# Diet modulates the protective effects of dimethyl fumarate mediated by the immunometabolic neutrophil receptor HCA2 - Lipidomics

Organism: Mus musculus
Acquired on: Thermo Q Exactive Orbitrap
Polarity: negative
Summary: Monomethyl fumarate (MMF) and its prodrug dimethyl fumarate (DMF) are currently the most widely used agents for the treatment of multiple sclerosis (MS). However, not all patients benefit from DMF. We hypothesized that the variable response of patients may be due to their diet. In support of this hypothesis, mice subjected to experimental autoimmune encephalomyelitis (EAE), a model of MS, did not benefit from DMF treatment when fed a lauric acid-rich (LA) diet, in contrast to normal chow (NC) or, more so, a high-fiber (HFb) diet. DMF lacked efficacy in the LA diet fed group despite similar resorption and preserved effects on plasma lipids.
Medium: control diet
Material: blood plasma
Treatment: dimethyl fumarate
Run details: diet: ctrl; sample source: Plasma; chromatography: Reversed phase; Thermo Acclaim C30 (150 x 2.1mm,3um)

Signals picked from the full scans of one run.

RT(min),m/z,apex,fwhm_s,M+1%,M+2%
19.07,731.603,5.0e4,11,-,-
19.11,887.703,1.2e5,11,69,-
19.11,848.868,5.0e4,79,-,-
19.11,809.855,4.0e4,128,43,-
19.16,648.368,9.5e4,52,-,-
19.16,658.397,8.9e4,82,-,-
19.16,1012.729,6.2e4,14,70,-
19.16,820.745,4.9e4,11,-,-
19.16,748.847,3.8e4,151,-,-
19.16,1176.884,3.7e4,19,75,-
19.16,650.366,3.6e4,123,37,-
19.25,1016.809,2.3e5,14,74,-
19.25,1042.824,1.1e5,27,67,-
19.25,1084.796,5.8e4,14,82,-
19.25,902.841,5.2e4,118,-,-
19.25,1000.814,4.7e4,85,-,-
19.25,762.854,4.0e4,102,-,-
19.25,918.720,3.9e4,27,48,-
19.25,916.857,3.9e4,104,-,-
19.30,766.864,9.3e4,104,-,-
19.30,673.879,7.0e4,169,-,-
19.30,966.790,6.0e4,11,72,-
19.30,1447.967,5.6e4,14,106,50
19.30,666.844,5.1e4,151,-,-
19.30,768.903,4.4e4,166,-,-
19.30,734.831,4.2e4,151,-,-
19.34,1013.829,7.0e4,19,83,34
19.34,394.891,6.6e4,57,-,-
19.34,768.711,3.6e4,11,-,-
19.39,602.915,4.4e5,57,-,-
19.39,316.948,1.5e5,76,-,-
19.39,466.939,1.4e5,79,-,-
19.39,589.903,1.1e5,55,-,-
19.39,521.914,8.9e4,76,39,-
19.39,616.931,8.6e4,52,-,-
19.39,530.867,4.0e4,73,-,-
19.43,999.724,1.9e5,11,76,-
19.43,598.855,6.6e4,70,-,-
19.43,992.809,6.3e4,20,75,-
19.48,656.888,6.9e5,105,-,-
19.48,738.892,2.6e5,104,-,-
19.48,1018.822,1.2e5,28,56,20
19.48,698.876,1.0e5,102,19,-
19.48,605.891,9.7e4,143,-,-
19.48,660.875,7.9e4,78,-,-
19.48,580.868,7.3e4,52,-,-
19.48,684.919,7.1e4,70,-,-
19.48,834.853,6.7e4,98,-,-
19.48,612.871,4.2e4,70,-,-
19.48,694.866,4.2e4,98,-,-
19.48,626.877,4.2e4,67,-,-
19.48,680.859,3.9e4,156,-,-
19.48,565.558,3.8e4,156,43,-
19.48,988.727,3.7e4,14,50,-
19.48,646.943,3.6e4,115,-,-
19.53,724.876,5.1e5,112,13,6
19.53,792.864,3.7e5,102,14,-
19.53,806.880,2.0e5,102,16,-
19.53,646.859,2.0e5,79,10,35
19.53,741.867,6.0e4,128,30,-
19.53,732.460,6.0e4,25,45,42
19.53,752.906,6.0e4,67,-,-
19.53,780.879,5.4e4,69,-,-
19.53,820.896,5.4e4,92,23,-
19.53,1132.803,4.7e4,102,-,-
19.53,956.872,4.5e4,69,-,-
19.53,830.843,4.1e4,118,-,-
19.53,1117.895,3.9e4,25,51,-
19.53,782.917,3.8e4,100,-,-
19.53,850.905,3.6e4,84,-,-
19.57,860.852,2.6e5,98,16,-
19.57,578.871,2.3e5,52,-,-
19.57,928.840,2.0e5,94,19,8
19.57,676.398,1.9e5,25,40,35
19.57,686.427,1.9e5,65,49,12
19.57,714.847,1.8e5,94,10,34
19.57,874.868,1.6e5,118,20,-
19.57,782.835,1.4e5,116,15,38
19.57,996.828,1.3e5,84,-,-
19.57,942.856,1.3e5,94,19,-
19.57,704.429,1.2e5,22,45,34
19.57,850.823,1.1e5,96,13,34
19.57,714.459,1.0e5,67,52,-
19.57,1010.843,9.5e4,98,-,-
19.57,728.863,8.5e4,85,-,-
19.57,918.811,8.1e4,115,24,-
19.57,1064.815,8.0e4,118,-,-
19.57,796.851,7.9e4,85,-,-
19.57,864.839,6.8e4,94,23,-
19.57,932.827,6.6e4,98,-,-
19.57,1078.832,6.0e4,96,-,-
19.57,742.491,5.9e4,73,64,-
19.57,666.370,5.6e4,63,36,-
19.57,700.443,5.4e4,25,39,-
19.57,888.884,5.0e4,96,-,-
19.57,700.479,4.9e4,70,43,-
19.57,970.829,4.6e4,83,-,-
19.57,770.521,4.3e4,33,54,-
19.57,758.871,4.0e4,25,-,-
19.57,694.400,4.0e4,30,-,-
19.57,1054.785,4.0e4,98,-,-
19.57,898.830,3.9e4,84,-,-
19.57,1200.791,3.8e4,83,-,-
19.57,1146.820,3.7e4,98,-,-
19.62,657.891,8.1e4,69,-,-
19.62,603.918,5.3e4,52,-,-
19.62,994.825,4.9e4,11,62,-
19.67,670.904,3.2e5,70,13,4
19.67,630.889,1.1e5,92,-,-
19.67,700.915,5.7e4,121,23,-
19.67,644.904,4.5e4,70,-,-
19.67,837.080,4.4e4,131,36,-
19.67,619.906,3.8e4,114,-,-
19.67,739.896,3.6e4,67,-,-
19.71,512.880,5.7e4,55,-,-
19.71,712.892,5.0e4,118,-,-
19.71,1449.981,4.0e4,16,77,-
19.71,568.841,3.9e4,49,-,-
19.76,510.883,1.9e5,55,-,-
19.76,384.936,1.5e5,79,-,-
19.76,537.902,8.9e4,75,-,-
19.76,592.886,8.3e4,55,-,-
19.76,632.926,8.3e4,70,-,-
19.76,564.938,7.4e4,67,-,-
19.76,701.103,6.7e4,70,-,-
19.76,562.900,6.5e4,52,-,-
19.76,769.091,5.7e4,88,23,-
19.76,442.895,5.0e4,52,-,-
19.76,496.951,4.9e4,68,-,-
19.76,590.904,4.8e4,57,-,-
19.76,604.873,3.6e4,67,-,-
19.80,1167.907,4.3e4,24,81,29
19.89,533.531,9.7e4,11,50,-
19.89,1070.853,4.8e4,16,54,-
19.89,848.773,3.6e4,11,-,-
19.94,1092.904,1.7e5,10,-,-
19.94,1044.839,7.2e4,24,66,-
19.94,976.837,6.9e4,13,-,-
19.94,1160.890,4.1e4,10,-,-
19.98,973.751,6.5e4,10,-,-
19.98,1118.921,5.6e4,10,-,-
19.98,947.736,5.1e4,13,64,-
19.98,352.854,4.8e4,26,-,-
20.02,1066.889,9.2e4,13,67,-
20.06,1093.895,1.5e5,27,70,29
20.06,1046.853,5.9e4,24,58,27
20.06,1161.883,4.2e4,24,70,30
20.11,656.886,6.4e5,16,-,-
20.11,724.874,4.3e5,13,12,-
20.11,452.924,3.4e5,76,-,-
20.11,534.927,3.3e5,81,13,4
20.11,714.845,1.4e5,16,-,-
20.11,782.833,9.6e4,13,-,-
20.11,565.127,9.1e4,76,24,-
20.11,630.887,8.8e4,16,-,-
20.11,698.875,8.5e4,13,-,-
20.11,605.889,8.5e4,16,-,-
20.11,633.115,7.9e4,79,23,-
20.11,632.925,7.3e4,16,-,-
20.11,580.867,7.2e4,16,-,-
20.11,766.861,6.0e4,13,-,-
20.11,524.898,6.0e4,21,-,-
20.11,673.877,5.9e4,13,-,-
20.11,548.943,5.6e4,76,-,-
20.11,1187.894,5.5e4,19,85,36
20.11,648.855,5.4e4,16,-,-
20.11,820.893,4.4e4,16,-,-
20.11,837.077,4.2e4,16,-,-
20.11,712.890,4.2e4,13,-,-
20.11,780.878,4.0e4,16,-,-
20.11,619.905,3.8e4,16,-,-
20.11,1255.880,3.7e4,16,74,-
20.11,469.913,3.6e4,19,-,-
20.15,1119.907,2.0e5,21,75,-
20.15,378.154,1.2e5,65,-,-
20.15,351.135,3.8e4,79,-,-
20.15,579.573,3.7e4,105,45,-
20.24,1002.851,1.8e5,11,76,-
20.29,977.839,5.3e4,14,-,-
20.33,593.588,4.3e4,72,-,-
20.38,978.850,4.5e5,13,67,23
20.38,899.735,1.2e5,10,61,-
20.38,1390.051,1.0e5,18,83,36
20.43,293.176,1.9e5,116,19,-
20.43,949.751,7.4e4,10,69,-
20.43,975.766,6.4e4,13,71,-
20.45,952.834,1.8e5,10,65,-
20.50,954.850,2.3e5,12,64,-
20.50,1094.920,1.1e5,12,-,-
20.50,1107.906,4.6e4,26,72,-
20.54,928.835,1.9e5,15,46,-
20.54,339.200,1.0e5,542,-,-
20.54,990.851,7.0e4,14,74,-
20.54,1427.994,6.1e4,18,71,-
20.54,548.942,3.9e4,18,-,-
20.54,918.807,3.6e4,14,-,-
20.59,520.910,6.3e5,16,10,4
20.59,588.898,6.0e5,14,12,5
20.59,1121.921,5.2e5,22,72,-
20.59,656.886,2.8e5,14,14,-
